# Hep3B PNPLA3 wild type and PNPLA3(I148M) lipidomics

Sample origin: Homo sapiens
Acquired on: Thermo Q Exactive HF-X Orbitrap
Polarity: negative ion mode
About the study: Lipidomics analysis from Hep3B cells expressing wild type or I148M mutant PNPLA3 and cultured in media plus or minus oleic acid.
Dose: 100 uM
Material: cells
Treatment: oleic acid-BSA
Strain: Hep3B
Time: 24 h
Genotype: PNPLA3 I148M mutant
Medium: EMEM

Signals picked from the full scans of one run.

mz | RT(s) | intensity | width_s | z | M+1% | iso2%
409.311 | 618 | 3.8e4 | 12 | - | - | -
202.928 | 619 | 6.4e4 | 17 | - | - | -
730.657 | 619 | 6.2e4 | 6 | - | - | -
310.931 | 619 | 5.4e4 | 17 | - | - | -
203.060 | 619 | 4.8e4 | 23 | - | - | -
708.519 | 620 | 9.5e4 | 13 | - | - | -
248.952 | 620 | 6.0e4 | 4 | - | - | -
242.176 | 620 | 5.0e4 | 21 | - | - | -
730.581 | 621 | 6.1e4 | 4 | - | - | -
966.471 | 622 | 1.0e5 | 7 | 1 | 71 | -
840.621 | 622 | 6.2e4 | 7 | - | - | -
898.483 | 623 | 2.4e5 | 8 | 1 | 55 | -
721.586 | 623 | 1.6e5 | 15 | 1 | 40 | -
892.466 | 623 | 1.4e5 | 8 | - | - | -
815.508 | 623 | 7.3e4 | 8 | - | - | -
762.121 | 623 | 6.8e4 | 6 | - | - | -
960.454 | 623 | 6.5e4 | 4 | - | - | -
684.502 | 623 | 6.1e4 | 5 | - | - | -
800.609 | 624 | 3.0e5 | 16 | - | - | -
694.482 | 624 | 2.3e5 | 7 | 1 | 42 | -
815.651 | 624 | 1.6e5 | 14 | - | - | -
207.088 | 624 | 8.6e4 | 29 | - | - | -
876.496 | 624 | 7.3e4 | 6 | - | - | -
737.578 | 624 | 7.2e4 | 11 | - | - | -
715.612 | 624 | 7.1e4 | 24 | - | - | -
748.612 | 624 | 2.4e5 | 13 | - | - | -
544.450 | 624 | 1.1e5 | 8 | - | - | -
508.473 | 625 | 1.4e5 | 7 | - | - | -
297.153 | 625 | 1.0e5 | 12 | - | - | -
702.508 | 625 | 8.1e4 | 17 | - | - | -
820.514 | 626 | 3.0e5 | 9 | 1 | 75 | -
951.522 | 626 | 2.2e5 | 6 | 1 | 64 | -
724.493 | 627 | 3.3e5 | 7 | 1 | 51 | -
329.033 | 627 | 8.5e4 | 6 | - | - | -
845.536 | 627 | 6.0e4 | 5 | - | - | -
795.588 | 628 | 2.1e5 | 23 | - | - | -
829.594 | 628 | 1.1e5 | 10 | - | - | -
953.537 | 630 | 2.8e5 | 6 | 1 | 56 | -
823.624 | 630 | 2.4e5 | 9 | 1 | 63 | -
795.635 | 630 | 1.7e5 | 60 | - | - | -
228.905 | 630 | 1.5e5 | 7 | - | - | -
730.581 | 630 | 9.2e4 | 4 | - | - | -
846.533 | 630 | 8.5e4 | 11 | - | - | -
701.615 | 630 | 7.0e4 | 6 | - | - | -
860.590 | 631 | 3.1e5 | 4 | - | - | -
763.602 | 631 | 2.7e5 | 13 | - | - | -
735.579 | 631 | 1.5e5 | 5 | - | - | -
977.496 | 631 | 1.5e5 | 7 | - | - | -
796.591 | 631 | 1.3e5 | 13 | - | - | -
455.411 | 631 | 1.2e5 | 13 | - | - | -
1458.151 | 631 | 1.1e5 | 6 | 1 | 86 | -
744.598 | 631 | 8.4e4 | 12 | - | - | -
383.353 | 631 | 3.2e5 | 8 | 1 | 38 | -
849.567 | 631 | 2.6e5 | 6 | - | - | -
473.283 | 631 | 1.9e5 | 14 | - | - | -
727.600 | 631 | 1.7e5 | 14 | - | - | -
767.302 | 631 | 1.4e5 | 7 | - | - | -
903.492 | 632 | 2.4e5 | 9 | - | - | -
773.144 | 632 | 2.1e5 | 6 | 2 | 107 | -
681.614 | 632 | 7.5e4 | 13 | - | - | -
839.564 | 633 | 2.9e5 | 13 | - | - | -
701.584 | 633 | 2.4e5 | 20 | 1 | 57 | -
214.135 | 633 | 1.7e5 | 75 | - | - | -
773.128 | 633 | 1.4e5 | 10 | - | - | -
773.938 | 634 | 1.9e5 | 6 | - | - | -
244.985 | 634 | 1.4e5 | 117 | - | - | -
481.462 | 634 | 1.0e5 | 14 | - | - | -
897.550 | 635 | 3.4e5 | 9 | - | - | -
746.499 | 635 | 3.1e5 | 12 | - | - | -
439.416 | 635 | 1.7e5 | 18 | - | - | -
1575.100 | 635 | 1.6e5 | 4 | - | - | -
812.585 | 635 | 1.6e5 | 9 | - | - | -
302.828 | 635 | 1.0e5 | 20 | - | - | -
861.545 | 636 | 2.2e5 | 12 | - | - | -
700.492 | 636 | 1.7e5 | 18 | - | - | -
833.603 | 636 | 1.0e5 | 10 | - | - | -
747.173 | 638 | 3.0e5 | 9 | 1 | 56 | -
764.556 | 638 | 2.1e5 | 10 | - | - | -
898.554 | 638 | 1.8e5 | 5 | - | - | -
820.571 | 638 | 1.3e5 | 12 | - | - | -
1587.109 | 638 | 1.1e5 | 10 | - | - | -
741.582 | 638 | 9.8e4 | 7 | - | - | -
742.634 | 639 | 2.3e5 | 13 | - | - | -
737.538 | 639 | 2.3e5 | 18 | 1 | 70 | -
808.533 | 639 | 2.2e5 | 6 | - | - | -
534.489 | 639 | 2.2e5 | 9 | - | - | -
747.211 | 639 | 2.0e5 | 4 | - | - | -
831.528 | 639 | 1.9e5 | 12 | - | - | -
743.594 | 639 | 1.8e5 | 17 | - | - | -
1586.104 | 640 | 1.7e5 | 9 | - | - | -
582.502 | 642 | 2.1e5 | 10 | - | - | -
1025.254 | 642 | 1.1e5 | 13 | - | - | -
535.493 | 642 | 8.8e4 | 6 | - | - | -
482.336 | 643 | 1.2e5 | 3 | - | - | -
527.338 | 643 | 4.1e4 | 3 | - | - | -
770.576 | 644 | 1.0e5 | 7 | - | - | -
843.593 | 645 | 3.1e5 | 4 | 1 | 55 | -
918.549 | 645 | 1.9e5 | 12 | 1 | 68 | -
597.486 | 645 | 1.3e5 | 5 | - | - | -
859.586 | 645 | 1.2e5 | 7 | - | - | -
823.623 | 645 | 1.0e5 | 4 | - | - | -
666.532 | 645 | 8.3e4 | 3 | - | - | -
842.526 | 645 | 5.6e4 | 5 | - | - | -
815.650 | 646 | 3.3e5 | 11 | 1 | 79 | -
831.647 | 646 | 1.4e5 | 12 | 1 | 74 | -
210.884 | 646 | 7.2e4 | 13 | - | - | -
816.604 | 646 | 6.1e4 | 4 | - | - | -
796.515 | 647 | 2.6e5 | 9 | - | - | -
264.934 | 647 | 2.3e5 | 10 | - | - | -
977.767 | 647 | 1.5e5 | 6 | 1 | 73 | -
849.564 | 647 | 1.4e5 | 10 | - | - | -
553.337 | 647 | 1.3e5 | 5 | - | - | -
727.601 | 647 | 1.3e5 | 9 | 1 | 51 | -
267.010 | 647 | 1.3e5 | 9 | - | - | -
699.617 | 647 | 1.1e5 | 11 | 1 | 46 | 52
329.233 | 647 | 1.1e5 | 13 | - | - | -
718.574 | 647 | 1.1e5 | 7 | - | - | -
316.948 | 647 | 8.5e4 | 7 | - | - | -
873.552 | 647 | 8.4e4 | 8 | - | - | -
1553.126 | 647 | 8.2e4 | 7 | 1 | 150 | 68
715.613 | 647 | 7.9e4 | 13 | - | - | -
761.605 | 647 | 7.5e4 | 8 | - | - | -
441.395 | 647 | 7.5e4 | 6 | - | - | -
1485.204 | 647 | 7.5e4 | 7 | 1 | 87 | -
511.473 | 647 | 6.8e4 | 11 | - | - | -
730.581 | 647 | 5.8e4 | 12 | - | - | -
484.446 | 647 | 5.0e4 | 6 | - | - | -
383.353 | 647 | 4.9e4 | 4 | - | - | -
806.535 | 648 | 3.4e5 | 6 | 1 | 54 | -
1070.685 | 648 | 2.0e5 | 7 | 1 | 60 | -
742.632 | 648 | 1.9e5 | 8 | - | - | -
285.908 | 648 | 1.7e5 | 6 | - | - | -
206.972 | 648 | 1.5e5 | 9 | - | - | -
222.878 | 648 | 1.3e5 | 11 | - | - | -
545.347 | 648 | 1.1e5 | 5 | - | - | -
220.877 | 648 | 8.9e4 | 5 | - | - | -
285.207 | 648 | 7.0e4 | 9 | - | - | -
421.227 | 648 | 6.8e4 | 8 | - | - | -
310.931 | 648 | 6.7e4 | 6 | - | - | -
760.585 | 648 | 6.5e4 | 8 | - | - | -
469.426 | 648 | 5.9e4 | 4 | - | - | -
544.349 | 648 | 5.2e4 | 6 | - | - | -
311.223 | 648 | 5.2e4 | 8 | - | - | -
733.502 | 648 | 3.0e5 | 7 | - | - | -
325.184 | 648 | 2.7e5 | 7 | 1 | 21 | -
479.351 | 648 | 2.1e5 | 8 | 1 | 34 | -
339.200 | 648 | 1.6e5 | 7 | - | - | -
732.625 | 648 | 1.6e5 | 10 | - | - | -
297.153 | 648 | 1.5e5 | 7 | - | - | -
504.354 | 648 | 1.2e5 | 8 | - | - | -
315.254 | 648 | 1.1e5 | 8 | - | - | -
519.348 | 648 | 1.1e5 | 5 | - | - | -
503.372 | 648 | 7.6e4 | 6 | - | - | -
212.910 | 648 | 7.5e4 | 15 | - | - | -
204.041 | 648 | 6.9e4 | 7 | - | - | -
283.191 | 648 | 6.0e4 | 7 | - | - | -
297.243 | 648 | 5.8e4 | 9 | - | - | -
1580.141 | 648 | 5.5e4 | 5 | - | - | -
474.364 | 648 | 5.1e4 | 5 | - | - | -
726.509 | 649 | 3.2e5 | 6 | 1 | 56 | -
722.617 | 649 | 3.1e5 | 13 | 1 | 47 | -
511.326 | 649 | 3.0e5 | 3 | 1 | 20 | -
475.360 | 649 | 2.9e5 | 5 | 1 | 31 | -
781.631 | 649 | 2.7e5 | 11 | - | - | -
797.534 | 649 | 2.5e5 | 7 | - | - | -
473.344 | 649 | 2.3e5 | 6 | 1 | 45 | -
531.350 | 649 | 2.3e5 | 6 | 1 | 42 | -
485.273 | 649 | 2.2e5 | 5 | 1 | 49 | -
850.625 | 649 | 2.0e5 | 13 | 1 | 63 | -
721.586 | 649 | 2.0e5 | 10 | 1 | 37 | -
455.411 | 649 | 2.0e5 | 10 | 1 | 31 | -
501.268 | 649 | 1.9e5 | 5 | - | - | -
242.943 | 649 | 1.6e5 | 11 | - | - | -
517.263 | 649 | 1.6e5 | 6 | - | - | -
483.442 | 649 | 1.5e5 | 12 | - | - | -
226.966 | 649 | 1.5e5 | 5 | - | - | -
743.595 | 649 | 1.5e5 | 9 | 1 | 53 | -
433.330 | 649 | 1.5e5 | 4 | - | - | -
914.577 | 649 | 1.4e5 | 7 | 1 | 54 | -
579.314 | 649 | 1.3e5 | 7 | - | - | -
242.176 | 649 | 1.3e5 | 20 | - | - | -
265.148 | 649 | 1.1e5 | 4 | - | - | -
823.545 | 649 | 9.9e4 | 8 | - | - | -
736.494 | 649 | 9.8e4 | 6 | - | - | -
720.498 | 649 | 8.7e4 | 7 | - | - | -
472.349 | 649 | 8.7e4 | 5 | - | - | -
313.238 | 649 | 8.6e4 | 10 | - | - | -
709.482 | 649 | 7.1e4 | 8 | - | - | -
489.278 | 649 | 7.0e4 | 12 | - | - | -
272.861 | 649 | 6.3e4 | 7 | - | - | -
256.955 | 649 | 5.2e4 | 8 | - | - | -
204.970 | 649 | 4.9e4 | 8 | - | - | -
398.372 | 649 | 4.0e4 | 5 | - | - | -
425.400 | 650 | 1.6e5 | 28 | - | - | -
1453.096 | 650 | 1.0e5 | 4 | 1 | 88 | -
887.556 | 650 | 1.0e5 | 4 | - | - | -
868.570 | 650 | 1.0e5 | 4 | - | - | -
384.935 | 650 | 8.3e4 | 7 | - | - | -
230.956 | 650 | 7.4e4 | 6 | - | - | -
440.419 | 650 | 7.2e4 | 8 | - | - | -
